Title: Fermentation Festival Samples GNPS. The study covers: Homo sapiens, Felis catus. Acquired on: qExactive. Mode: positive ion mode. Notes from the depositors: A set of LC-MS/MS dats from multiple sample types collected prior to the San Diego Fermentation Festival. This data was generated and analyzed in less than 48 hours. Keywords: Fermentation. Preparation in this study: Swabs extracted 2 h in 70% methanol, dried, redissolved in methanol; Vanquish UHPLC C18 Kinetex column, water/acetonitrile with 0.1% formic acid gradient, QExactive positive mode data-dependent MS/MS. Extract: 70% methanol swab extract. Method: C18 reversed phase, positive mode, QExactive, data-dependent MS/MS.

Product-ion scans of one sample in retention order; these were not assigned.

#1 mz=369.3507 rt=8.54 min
strong (>30%): 109.1014 135.1167 147.1166 149.1321 161.1321 175.1482 369.3518
medium (5-30%): 105.0700 107.0857 111.1170 119.0856 121.1009 123.1171 133.1011 137.1321 145.1012 163.1486 189.1640 193.1944 201.1629 203.1783 215.1784 217.1942 233.2274 243.2108 257.2256 259.2413 261.2589

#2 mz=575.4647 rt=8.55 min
strong (>30%): 319.2238 575.4658
medium (5-30%): 255.2305 291.1916
weak (<5%): 263.1634

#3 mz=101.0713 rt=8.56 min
strong (>30%): 101.0349 101.0713 101.1077

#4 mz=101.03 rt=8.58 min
strong (>30%): 101.0349 101.0714 101.1077
medium (5-30%): 101.0792

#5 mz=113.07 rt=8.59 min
strong (>30%): 113.0713 113.0904 113.1075
medium (5-30%): 113.0597 113.0836

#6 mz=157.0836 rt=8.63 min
strong (>30%): 115.9643 157.0840
medium (5-30%): 133.9750
weak (<5%): 111.0745 111.0815 111.0918 139.0749 139.1116 140.1182

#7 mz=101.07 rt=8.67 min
strong (>30%): 101.0349 101.0713 101.1077

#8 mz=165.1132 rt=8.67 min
strong (>30%): 124.0870 148.0867 165.1136
medium (5-30%): 107.0603 109.0762 111.0918 122.0714 123.0667 123.0918 125.0949 137.0960 138.1023
weak (<5%): 109.1014 110.0718 111.0794 119.0856 121.0760 123.0799 123.1173 124.0509 136.0872 137.0592 147.0807 150.1031

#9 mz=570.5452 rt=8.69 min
strong (>30%): 280.2991 298.3098 552.5340
medium (5-30%): 109.1014 123.1167 268.2990 272.2585 534.5228
weak (<5%): 111.1173 121.1018 137.1327 263.2727

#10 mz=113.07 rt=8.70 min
strong (>30%): 113.0713 113.0904 113.1074
medium (5-30%): 113.0596 113.0835

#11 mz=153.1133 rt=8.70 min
strong (>30%): 112.0871 136.0867 153.1133
medium (5-30%): 110.0714 111.0798 111.0918
weak (<5%): 107.0856 109.0761 109.1015 111.0665 117.9597 126.1029 135.1166

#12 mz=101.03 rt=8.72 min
strong (>30%): 101.0348 101.0713 101.1077

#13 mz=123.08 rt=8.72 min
strong (>30%): 123.0793 123.0918
medium (5-30%): 123.0664
weak (<5%): 123.1168

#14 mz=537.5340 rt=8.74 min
strong (>30%): 282.2786
medium (5-30%): 281.2945 299.3050

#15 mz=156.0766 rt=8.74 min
strong (>30%): 110.0714
medium (5-30%): 114.0665 139.0737 156.0792
weak (<5%): 110.1050 112.0873 114.9585 138.1027 139.1223

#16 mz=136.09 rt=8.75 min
strong (>30%): 136.0868
medium (5-30%): 109.0762 119.0605
weak (<5%): 107.0607 109.0107

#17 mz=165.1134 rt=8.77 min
strong (>30%): 124.0869 148.0866 165.1134
medium (5-30%): 107.0605 109.0764 111.0917 119.0856 122.0713 123.0667 123.0917 124.0508 125.0948 138.1028
weak (<5%): 109.1016 110.0714 111.0794 112.0873 123.0792 123.1170 136.0875 137.0598 137.0953 147.0801 150.1027

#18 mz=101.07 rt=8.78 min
strong (>30%): 101.0349 101.0713 101.1077
medium (5-30%): 101.0792

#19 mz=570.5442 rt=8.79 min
strong (>30%): 280.2990 298.3101 552.5340
medium (5-30%): 109.1014 123.1169 272.2578 534.5245
weak (<5%): 111.1171 268.3002 283.2634 468.2871

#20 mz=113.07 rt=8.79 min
strong (>30%): 113.0713 113.0905 113.1074
medium (5-30%): 113.0597 113.0838

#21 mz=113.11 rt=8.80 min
strong (>30%): 113.1075
weak (<5%): 111.0926

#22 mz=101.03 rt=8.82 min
strong (>30%): 101.0349 101.0714 101.1077
medium (5-30%): 101.0792

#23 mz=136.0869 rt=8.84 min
strong (>30%): 136.0867
medium (5-30%): 109.0762 119.0602
weak (<5%): 107.0606 108.0554 108.0811 109.0111 121.0640 121.0889 121.1014

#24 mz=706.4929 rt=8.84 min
strong (>30%): 495.2650 551.3278
medium (5-30%): 439.2028 510.5602 607.3898
weak (<5%): 283.2626 383.1386

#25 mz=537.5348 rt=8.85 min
strong (>30%): 282.2786
medium (5-30%): 281.2945 299.3052

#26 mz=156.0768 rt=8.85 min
strong (>30%): 110.0715 139.0740
medium (5-30%): 114.0667 139.1227 156.0804

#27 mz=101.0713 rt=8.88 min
strong (>30%): 101.0349 101.0713 101.1076
medium (5-30%): 101.0792

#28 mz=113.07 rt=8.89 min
strong (>30%): 113.0714 113.0904 113.1074
medium (5-30%): 113.0601 113.0836

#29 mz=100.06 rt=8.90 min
strong (>30%): 100.0760
medium (5-30%): 100.0509 100.1124
weak (<5%): 100.0399

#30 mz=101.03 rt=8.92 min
strong (>30%): 101.0349 101.0713 101.1076
medium (5-30%): 101.0792
